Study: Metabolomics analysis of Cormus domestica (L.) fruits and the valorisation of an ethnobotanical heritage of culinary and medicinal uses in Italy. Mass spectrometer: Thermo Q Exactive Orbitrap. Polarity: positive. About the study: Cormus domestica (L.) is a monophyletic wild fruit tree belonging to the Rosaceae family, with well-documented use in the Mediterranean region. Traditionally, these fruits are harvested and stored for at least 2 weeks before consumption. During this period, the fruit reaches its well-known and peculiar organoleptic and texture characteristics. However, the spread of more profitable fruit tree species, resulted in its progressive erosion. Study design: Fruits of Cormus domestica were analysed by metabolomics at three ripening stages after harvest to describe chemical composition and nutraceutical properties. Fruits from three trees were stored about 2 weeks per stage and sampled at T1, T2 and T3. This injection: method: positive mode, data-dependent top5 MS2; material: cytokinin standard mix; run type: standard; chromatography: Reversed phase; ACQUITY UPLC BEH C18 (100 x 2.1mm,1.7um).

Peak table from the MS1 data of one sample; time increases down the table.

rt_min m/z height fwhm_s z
4.24 191.0676 5.6e5 39 -
4.24 216.1593 3.9e5 38 -
4.24 273.0944 3.2e5 17 -
4.24 130.9235 1.4e5 7 -
4.24 176.9883 1.4e5 23 -
4.24 184.9770 1.3e5 10 -
4.25 193.0833 1.2e6 32 -
4.25 144.9821 3.3e5 39 -
4.28 269.1358 1.5e5 9 -
4.28 83.0854 1.0e5 7 -
4.30 192.1242 4.2e5 3 -
4.30 208.1695 2.6e5 12 -
4.30 186.9579 1.3e5 14 -
4.31 352.1615 8.9e5 4 -
4.32 148.9758 4.5e5 73 -
4.32 135.9998 1.4e5 14 -
4.34 344.2278 9.7e5 7 -
4.34 211.0938 7.5e5 53 -
4.34 327.2012 3.2e5 6 -
4.34 355.1598 2.2e5 5 -
4.35 377.1416 1.3e6 7 1
4.35 349.1832 1.1e6 7 1
4.35 372.1863 9.4e5 7 -
4.35 363.1624 8.9e5 7 -
4.35 111.0804 7.5e5 98 -
4.35 358.2070 6.5e5 7 -
4.35 139.0503 1.1e5 7 -
4.36 149.1171 3.2e5 31 -
4.36 136.0756 2.6e5 319 -
4.36 175.0964 1.4e5 6 -
4.38 160.9899 1.3e5 30 -
4.38 113.0708 1.3e5 30 -
4.40 143.0337 8.4e5 14 -
4.40 172.1694 5.0e5 39 -
4.40 165.0911 3.7e5 30 -
4.40 256.1905 2.4e5 16 -
4.40 194.1750 1.9e5 27 -
4.40 222.1488 1.5e5 11 -
4.40 163.0755 1.3e5 3 -
4.42 155.0703 3.1e5 115 -
